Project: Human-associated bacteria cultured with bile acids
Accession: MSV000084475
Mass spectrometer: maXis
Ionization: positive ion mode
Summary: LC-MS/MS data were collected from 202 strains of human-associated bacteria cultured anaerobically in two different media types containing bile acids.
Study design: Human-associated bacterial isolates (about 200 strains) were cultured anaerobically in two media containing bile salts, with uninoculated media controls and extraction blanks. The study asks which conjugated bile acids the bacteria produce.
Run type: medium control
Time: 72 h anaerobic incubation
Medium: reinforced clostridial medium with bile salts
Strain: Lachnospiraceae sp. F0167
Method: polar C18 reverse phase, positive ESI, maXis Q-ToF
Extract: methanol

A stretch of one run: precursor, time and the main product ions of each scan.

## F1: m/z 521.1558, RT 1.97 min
strong (>30%): 146.012 217.052
medium (5-30%): 86.078 110.053 130.031 148.044 172.061 241.073 245.046 259.084

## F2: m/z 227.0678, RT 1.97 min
strong (>30%): 86.077 116.053
medium (5-30%): 112.069 113.089 129.087 136.063 137.011 144.051 156.066 158.006

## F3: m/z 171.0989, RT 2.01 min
strong (>30%): 115.038 142.050
medium (5-30%): 84.940 95.030 98.987 100.060 116.038 122.004 128.016 152.037

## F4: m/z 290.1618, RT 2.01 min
strong (>30%): 84.063 86.077 131.066 132.085 143.103
medium (5-30%): 126.026 137.090 169.122 175.105 188.061

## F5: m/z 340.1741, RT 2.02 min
strong (>30%): 110.053 120.063 130.034 147.059 155.076 244.121 249.094 266.116 305.131 323.141

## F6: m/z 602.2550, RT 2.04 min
strong (>30%): 171.064 244.120 414.194
medium (5-30%): 127.070 130.037 188.058 201.116 301.143 302.148 415.207

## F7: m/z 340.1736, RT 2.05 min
strong (>30%): 110.054 244.121 266.117 305.132 323.140
medium (5-30%): 120.066 130.036 147.062 249.087 288.106

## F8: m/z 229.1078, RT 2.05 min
strong (>30%): 84.025 86.077 116.054
medium (5-30%): 113.089 138.080 181.938 182.087 183.099
weak (<5%): 118.924 142.001

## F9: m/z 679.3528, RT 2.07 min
strong (>30%): 266.117 436.230 679.361
medium (5-30%): 244.124 249.094 299.170 305.129 323.145 373.186 408.232

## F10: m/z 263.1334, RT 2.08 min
strong (>30%): 86.078
medium (5-30%): 84.063 120.066 122.045 147.098 157.122 167.067 188.058 195.068 244.156

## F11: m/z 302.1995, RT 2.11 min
strong (>30%): 86.078
medium (5-30%): 84.026 86.040 110.051 114.052 127.071 129.090 132.086 143.067 199.170

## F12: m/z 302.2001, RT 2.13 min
strong (>30%): 86.077 145.082
medium (5-30%): 84.063 107.042 129.086 143.064 150.049 199.167 202.052 245.118

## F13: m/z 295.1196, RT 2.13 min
strong (>30%): 84.025 120.065 166.072
medium (5-30%): 84.062 86.076 86.969 110.053 146.014 231.108 277.112

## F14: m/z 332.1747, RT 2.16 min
strong (>30%): 86.078 102.037 173.079
medium (5-30%): 84.027 88.022 130.071 133.065 159.079 186.116 217.110

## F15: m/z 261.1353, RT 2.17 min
strong (>30%): 84.026 84.062 86.077
medium (5-30%): 98.044 110.052 129.088 130.031 130.050 132.085 195.065

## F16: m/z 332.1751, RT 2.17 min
strong (>30%): 86.077 102.038 110.052 116.054 129.086 173.084
medium (5-30%): 128.054 136.060 198.103 201.073

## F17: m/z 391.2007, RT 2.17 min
strong (>30%): 189.075 212.118 230.127 309.173
medium (5-30%): 86.042 120.065 164.095 307.156 339.190 357.199

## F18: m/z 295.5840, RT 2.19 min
strong (>30%): 120.064 166.073
medium (5-30%): 84.062 102.037 129.087 146.013 229.121 231.106 235.080 240.133

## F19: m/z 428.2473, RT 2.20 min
strong (>30%): 84.062 86.077 147.062 244.118 249.116
medium (5-30%): 101.053 155.069 157.119 345.138 393.159

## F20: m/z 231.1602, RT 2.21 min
strong (>30%): 86.077 116.054
medium (5-30%): 84.025 110.053 117.057 118.071 132.085
weak (<5%): 111.079 183.099 184.112

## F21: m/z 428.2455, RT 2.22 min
strong (>30%): 147.062 244.119
medium (5-30%): 86.077 114.052 120.064 129.088 148.069 185.119 227.092 245.120

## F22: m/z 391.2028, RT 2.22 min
strong (>30%): 212.117 230.127 309.173
medium (5-30%): 86.078 129.085 150.078 164.093 189.073 216.110 307.159

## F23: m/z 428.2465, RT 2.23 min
strong (>30%): 147.062 244.121
medium (5-30%): 84.062 86.077 114.050 130.033 157.120 227.094 245.120 345.135

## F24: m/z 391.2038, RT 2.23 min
strong (>30%): 230.127 309.172
medium (5-30%): 84.061 86.078 120.066 129.088 196.118 212.117 307.156 355.180

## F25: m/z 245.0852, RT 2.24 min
strong (>30%): 84.061 120.064 197.081
medium (5-30%): 84.024 129.088 141.050 142.015 166.091 176.014 198.083

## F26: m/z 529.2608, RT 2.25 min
strong (>30%): 110.055 129.086 155.068 187.094 203.089 244.120
medium (5-30%): 223.145 226.109 251.141 331.159

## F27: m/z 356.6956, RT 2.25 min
strong (>30%): 84.061 86.077 129.087 133.047 155.067
medium (5-30%): 84.028 127.072 143.104 169.088 216.123

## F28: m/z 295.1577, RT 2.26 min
strong (>30%): 84.063 86.077 110.054 120.064 129.087 136.060
medium (5-30%): 84.025 93.027 107.032 166.073

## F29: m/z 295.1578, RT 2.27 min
strong (>30%): 84.061 86.077 120.064 136.060
medium (5-30%): 84.025 110.053 119.032 129.088 132.064 166.074

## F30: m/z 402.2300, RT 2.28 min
strong (>30%): 84.062 86.078 110.053 129.087 133.045
medium (5-30%): 84.025 87.036 120.064 143.105 171.098

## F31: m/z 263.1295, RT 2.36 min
strong (>30%): 84.061 86.077 110.054 120.064 129.086
medium (5-30%): 84.025 91.035 147.098 244.156 263.129

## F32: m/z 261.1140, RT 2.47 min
strong (>30%): 107.031 120.064 136.060
medium (5-30%): 98.042 113.053 116.053 119.032 154.059 155.067 261.111

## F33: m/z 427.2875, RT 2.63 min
strong (>30%): 215.129
medium (5-30%): 86.078 110.053 120.064 169.121 183.139 185.153 211.132 216.131 229.145

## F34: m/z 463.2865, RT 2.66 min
strong (>30%): 86.078 129.087 226.109 229.144 339.196
medium (5-30%): 84.063 118.069 227.113 340.200 453.279

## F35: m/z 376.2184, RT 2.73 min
strong (>30%): 120.065 229.145
medium (5-30%): 86.077 121.066 169.120 183.135 185.153 217.124 230.147
weak (<5%): 376.215

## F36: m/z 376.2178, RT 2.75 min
strong (>30%): 86.077 120.065 229.145
medium (5-30%): 103.037 110.055 183.138 185.153 188.058 217.124 230.147

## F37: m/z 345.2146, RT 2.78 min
strong (>30%): 110.054 223.145 229.146 251.141
medium (5-30%): 86.077 116.054 178.121 183.137 252.145 330.188

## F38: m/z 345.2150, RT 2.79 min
strong (>30%): 110.054 223.145 229.144 251.141
medium (5-30%): 86.077 116.054 138.052 178.121 206.117 224.148

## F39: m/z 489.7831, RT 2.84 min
strong (>30%): 173.116 226.108 229.144 326.201 340.158
medium (5-30%): 86.077 230.148 341.160 425.247 453.243

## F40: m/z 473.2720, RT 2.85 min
strong (>30%): 229.145
medium (5-30%): 86.078 120.064 183.137 217.124 230.149 245.118
weak (<5%): 104.036 231.153 263.129

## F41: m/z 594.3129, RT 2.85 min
strong (>30%): 245.105 455.262
medium (5-30%): 86.077 101.054 217.123 246.107 342.176 365.214 583.325 584.328

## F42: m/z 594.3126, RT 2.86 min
strong (>30%): 245.104
medium (5-30%): 86.077 101.054 120.065 246.107 342.173 343.179 427.267 455.263 583.325

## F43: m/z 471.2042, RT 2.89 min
strong (>30%): 86.078 120.064 217.071 217.124 229.145
medium (5-30%): 157.084 159.062 171.061 189.077 382.123

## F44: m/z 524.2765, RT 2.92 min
strong (>30%): 171.137 376.677 425.206 425.707
medium (5-30%): 172.138 199.133 377.183 377.681 426.210 508.240

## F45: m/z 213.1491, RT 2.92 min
strong (>30%): 84.061 86.079 114.074 140.130 168.126
medium (5-30%): 84.939 98.078 100.058 154.058 170.091

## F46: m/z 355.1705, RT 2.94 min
strong (>30%): 171.136 197.116 297.133 300.092 346.674 347.164
medium (5-30%): 272.106 283.054 320.142 345.659

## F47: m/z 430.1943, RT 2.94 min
strong (>30%): 380.658 381.158 430.192
medium (5-30%): 84.023 261.115 310.151 316.140 381.657 407.688 423.195

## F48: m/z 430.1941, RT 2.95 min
strong (>30%): 310.154 380.658 381.161 430.193
medium (5-30%): 102.037 287.153 316.136 330.135 365.670 423.186

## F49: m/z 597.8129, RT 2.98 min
strong (>30%): 116.055 129.087 136.059 217.071 235.098 302.143 582.307
medium (5-30%): 215.127 288.079 411.227

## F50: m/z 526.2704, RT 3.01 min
strong (>30%): 155.066 217.123 229.144 245.118
medium (5-30%): 127.070 171.138 313.148 341.139 376.677 425.201

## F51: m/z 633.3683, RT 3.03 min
strong (>30%): 120.065 129.085 213.112 215.130 229.146 230.104 244.114 328.212
medium (5-30%): 84.059 453.244

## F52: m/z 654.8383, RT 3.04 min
strong (>30%): 86.079 120.067 129.086 216.113 244.123 279.162 297.171 360.184 474.737 475.248

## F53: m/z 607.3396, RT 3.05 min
strong (>30%): 230.103
medium (5-30%): 136.061 183.138 185.153 213.078 217.123 245.121 252.125 337.213 365.210

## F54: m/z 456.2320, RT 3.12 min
strong (>30%): 136.060 235.133
medium (5-30%): 86.077 120.066 137.063 217.122 229.144 263.128 325.161 383.221

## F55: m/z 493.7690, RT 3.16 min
strong (>30%): 116.054 120.064 136.060 183.135 235.135 337.216 365.208
medium (5-30%): 211.141 252.134 480.281

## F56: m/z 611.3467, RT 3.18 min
strong (>30%): 245.104
medium (5-30%): 86.078 120.064 197.118 246.110 296.189 342.176 427.262 455.268 583.325

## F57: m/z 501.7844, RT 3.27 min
strong (>30%): 136.062 155.068 213.150 217.123 229.144
medium (5-30%): 86.078 185.155 245.118 286.169 383.223

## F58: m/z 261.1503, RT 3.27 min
strong (>30%): 120.064
medium (5-30%): 86.078 103.038 105.053 114.074 121.072 170.092 188.127 216.126 261.148

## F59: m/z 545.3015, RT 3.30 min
strong (>30%): 173.114 201.116 217.122 229.142 235.135 383.220
medium (5-30%): 86.079 252.125 300.186 384.226

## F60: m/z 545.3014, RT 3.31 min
strong (>30%): 173.116 201.113 229.144 286.165 383.224
medium (5-30%): 116.054 120.064 211.097 245.122 453.204

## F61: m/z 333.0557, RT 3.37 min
strong (>30%): 130.050 333.060
medium (5-30%): 86.078 112.071 120.062 154.010 173.119 214.906 235.108 243.103

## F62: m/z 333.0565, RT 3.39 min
strong (>30%): 333.055
medium (5-30%): 102.075 130.049 131.054 156.062 204.919 210.887 241.144 258.176 295.093

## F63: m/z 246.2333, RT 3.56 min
strong (>30%): 246.232
medium (5-30%): 88.057 106.071 154.062 202.203 228.224
weak (<5%): 84.939 107.069 180.878 202.925

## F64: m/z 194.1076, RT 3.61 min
strong (>30%): 107.032 135.029
medium (5-30%): 82.921 83.909 90.886 110.017 132.066 133.951 136.033 149.090

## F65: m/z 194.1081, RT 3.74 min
strong (>30%): 107.031 135.030
medium (5-30%): 98.046 108.017 134.990 136.032 149.085 154.928 176.090 177.030

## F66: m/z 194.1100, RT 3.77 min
strong (>30%): 107.033 135.028
medium (5-30%): 98.042 105.051 111.060 125.104 133.050 138.972 161.952 192.088

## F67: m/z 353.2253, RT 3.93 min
strong (>30%): 233.181
medium (5-30%): 147.101 226.109 227.075 232.060 234.179 282.898 284.963 290.078 313.937

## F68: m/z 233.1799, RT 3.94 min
strong (>30%): 217.150 233.179
medium (5-30%): 99.969 105.058 110.957 123.080 161.089 179.028 186.984 201.910

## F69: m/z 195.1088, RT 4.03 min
strong (>30%): 107.031 135.028
medium (5-30%): 83.958 98.045 108.943 122.012 136.031 156.923 178.921 195.105

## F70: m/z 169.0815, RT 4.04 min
strong (>30%): 84.943
medium (5-30%): 85.983 88.934 104.043 109.044 112.904 141.088 156.956
weak (<5%): 96.060

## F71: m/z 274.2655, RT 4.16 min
strong (>30%): 256.256 274.265
medium (5-30%): 84.941 88.058 89.061 102.075 106.069 230.245
weak (<5%): 192.901 198.889

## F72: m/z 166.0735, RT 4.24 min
strong (>30%): 84.940 120.064
medium (5-30%): 80.032 83.042 95.042 102.953 103.033 119.053 119.932 122.065

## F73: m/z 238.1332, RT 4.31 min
strong (>30%): 178.109
medium (5-30%): 91.033 110.078 136.096 137.082 137.106 138.993 169.979 179.115 233.039

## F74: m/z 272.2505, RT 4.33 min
strong (>30%): 254.240 256.254
medium (5-30%): 86.041 88.057 100.059 106.068 130.910 230.233 255.242 272.248

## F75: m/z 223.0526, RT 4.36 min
strong (>30%): 190.991 207.021 209.000
medium (5-30%): 103.035 152.948 156.019 162.874 162.921 169.015 221.034

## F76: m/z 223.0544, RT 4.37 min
strong (>30%): 190.989 207.019 209.000
medium (5-30%): 79.044 116.986 163.057 168.048 191.991 193.979 211.000

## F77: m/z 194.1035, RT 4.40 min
strong (>30%): 107.032 135.027
medium (5-30%): 91.036 97.973 108.034 136.033 154.056 172.072 183.046 194.106

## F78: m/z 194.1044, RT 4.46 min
strong (>30%): 107.032 135.028
medium (5-30%): 105.049 106.996 108.038 133.999 134.069 135.003 136.033 194.108

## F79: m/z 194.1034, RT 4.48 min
strong (>30%): 135.030
medium (5-30%): 106.057 107.030 132.913 136.030 140.970 150.880 154.948 160.998 194.105

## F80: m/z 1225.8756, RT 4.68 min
strong (>30%): 355.257 373.269
medium (5-30%): 356.261 374.272 391.280 799.574 817.585 818.589
weak (<5%): 375.276 800.578

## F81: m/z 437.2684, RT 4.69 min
strong (>30%): 355.259 356.258 409.179 434.279
medium (5-30%): 109.087 145.086 357.260 407.172 427.192 435.287

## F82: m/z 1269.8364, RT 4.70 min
strong (>30%): 861.549 862.552
medium (5-30%): 453.255 863.555
weak (<5%): 454.258 856.543 879.559

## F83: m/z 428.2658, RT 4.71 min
strong (>30%): 355.257 356.261
medium (5-30%): 245.146 373.268
weak (<5%): 159.101 199.136 213.153 319.234 357.266 411.221

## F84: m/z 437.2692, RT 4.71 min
strong (>30%): 355.259 434.277
medium (5-30%): 337.242 356.263 393.142 409.181 410.187 417.231 427.191 428.196

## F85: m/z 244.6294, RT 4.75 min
strong (>30%): 170.065 206.102 215.108 224.113 233.118
medium (5-30%): 81.051 105.051 107.068 176.065 197.094

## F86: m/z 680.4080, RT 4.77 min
strong (>30%): 355.257 373.270
medium (5-30%): 337.251 356.257 428.265 431.271 447.238 465.252
weak (<5%): 642.393 642.865

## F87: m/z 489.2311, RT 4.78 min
strong (>30%): 431.273 447.239 453.257 465.253
medium (5-30%): 199.134 355.258 411.213 432.279 433.246 466.258

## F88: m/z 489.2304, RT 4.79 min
strong (>30%): 411.228 431.275 432.276 433.239 447.239 465.251
medium (5-30%): 80.929 82.925 393.202 453.249

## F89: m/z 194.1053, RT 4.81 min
strong (>30%): 107.033 135.030
medium (5-30%): 77.015 89.040 110.962 118.057 135.077 136.033 150.084 154.058

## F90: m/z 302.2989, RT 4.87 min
strong (>30%): 302.297
medium (5-30%): 184.873 224.112 229.108 243.118 258.250 258.275 284.286 285.295
weak (<5%): 183.096

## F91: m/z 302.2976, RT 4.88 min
strong (>30%): 302.298
medium (5-30%): 88.057 102.073 106.069 224.120 284.287
weak (<5%): 178.874 204.927 212.905 258.274

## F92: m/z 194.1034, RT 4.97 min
strong (>30%): 107.032 135.029 136.033
medium (5-30%): 84.941 84.979 98.044 98.968 108.036 136.916 149.031

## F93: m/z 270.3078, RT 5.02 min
strong (>30%): 186.208 270.307
medium (5-30%): 80.930 85.085 170.061 182.878 187.217 188.908 222.128 234.982

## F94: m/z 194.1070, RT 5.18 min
strong (>30%): 107.033 135.029
medium (5-30%): 91.037 121.033 124.077 135.006 136.031 175.019 189.029 194.106

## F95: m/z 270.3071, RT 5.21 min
strong (>30%): 186.209 270.307
medium (5-30%): 184.194 187.211
weak (<5%): 85.082 91.035 102.110 112.069 118.902 186.062

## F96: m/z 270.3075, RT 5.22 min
strong (>30%): 186.210 270.306
medium (5-30%): 184.193 187.215
weak (<5%): 102.108 114.111 228.222

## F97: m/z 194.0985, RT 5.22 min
strong (>30%): 107.031 135.028
medium (5-30%): 98.040 101.010 103.037 110.053 117.018 135.067 136.034 148.099

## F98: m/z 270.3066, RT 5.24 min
strong (>30%): 270.307
medium (5-30%): 186.209
weak (<5%): 102.110 184.190 187.210 188.214 203.039 206.920 217.814 219.905

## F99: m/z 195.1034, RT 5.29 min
strong (>30%): 107.034 135.029
medium (5-30%): 78.024 85.926 91.035 98.043 105.005 136.033 137.036 161.940

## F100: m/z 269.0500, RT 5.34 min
strong (>30%): 186.208
medium (5-30%): 84.009 102.108 144.069 153.875 160.909 171.104 178.926 184.999 235.862
